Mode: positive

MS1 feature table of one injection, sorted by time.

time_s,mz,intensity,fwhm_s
745,139.989,5.3e1,4
745,141.962,2.9e1,4
745,241.874,1.6e1,14
746,158.963,3.8e1,5
747,415.211,3.2e1,3
747,158.002,1.7e1,11
747,143.965,3.5e1,3
748,139.994,4.6e1,3
748,539.280,3.4e1,8
748,137.967,1.4e1,3
750,289.629,2.1e1,4
750,288.631,1.6e1,3
750,544.301,4.5e1,7
751,184.984,4.3e1,4
751,433.218,2.1e1,6
752,355.273,2.3e1,4
752,412.187,3.1e1,7
753,335.241,1.7e1,8
754,158.964,4.3e1,14
754,184.987,4.1e1,11
754,110.021,2.6e1,15
754,525.342,1.8e1,4
754,240.097,1.7e1,8
754,340.339,1.6e1,3
754,548.315,1.4e1,5
755,301.134,2.7e1,5
755,840.428,1.8e1,5
755,149.024,4.7e1,9
755,223.987,1.7e1,10
755,100.015,1.4e1,6
756,149.027,4.6e1,6
756,111.524,3.5e1,17
756,415.207,2.1e1,7
757,140.995,3.7e1,10
758,340.350,2.7e1,5
759,145.957,1.6e1,5
760,182.965,3.4e1,9
762,112.521,2.0e1,4
762,840.432,1.7e1,3
762,243.880,1.5e1,5
763,241.879,1.9e1,5
763,100.017,1.9e1,4
764,184.983,4.6e1,14
764,340.343,3.3e1,4
764,335.249,2.4e1,5
765,115.967,2.9e1,4
765,839.423,2.4e1,7
765,455.192,1.4e1,3
766,158.006,1.9e1,6
767,622.326,1.9e1,3
768,245.872,1.5e1,3
768,143.962,3.8e1,9
768,110.024,2.2e1,10
769,115.969,3.4e1,32
769,335.243,4.8e1,3
771,340.350,3.6e1,6
771,182.962,2.6e1,4
773,563.167,2.7e1,4
773,111.524,4.1e1,12
774,491.246,5.4e1,9
774,531.233,7.8e1,9
774,565.170,3.7e1,6
774,143.965,3.3e1,4
774,165.992,1.5e1,4
775,473.238,4.3e1,7
775,115.967,2.3e1,4
775,567.163,2.1e1,5
775,302.969,1.4e1,4
777,547.289,4.2e1,4
777,110.021,2.2e1,9
778,142.991,1.9e1,11
778,100.018,1.4e1,6
778,334.302,1.9e1,4
779,855.445,2.6e1,2
779,503.247,4.4e1,6
779,110.023,2.2e1,15
780,335.240,6.9e1,3
780,303.675,4.1e1,6
780,336.251,1.8e1,5
780,533.381,4.2e1,5
780,876.444,1.9e1,4
781,273.074,2.2e1,6
781,101.075,1.7e1,4
781,466.695,4.8e1,3
781,855.427,3.5e1,11
781,113.968,2.6e1,7
781,115.970,2.5e1,8
781,812.399,2.5e1,5
781,749.364,2.2e1,7
781,977.362,1.7e1,5
782,899.418,1.7e1,4
782,335.245,8.4e1,3
782,271.076,5.8e1,4
782,660.331,4.8e1,4
782,929.355,3.0e1,8
782,623.334,1.9e1,4
783,875.448,3.6e1,7
783,340.340,3.4e1,10
783,856.445,1.9e1,7
783,304.175,1.9e1,4
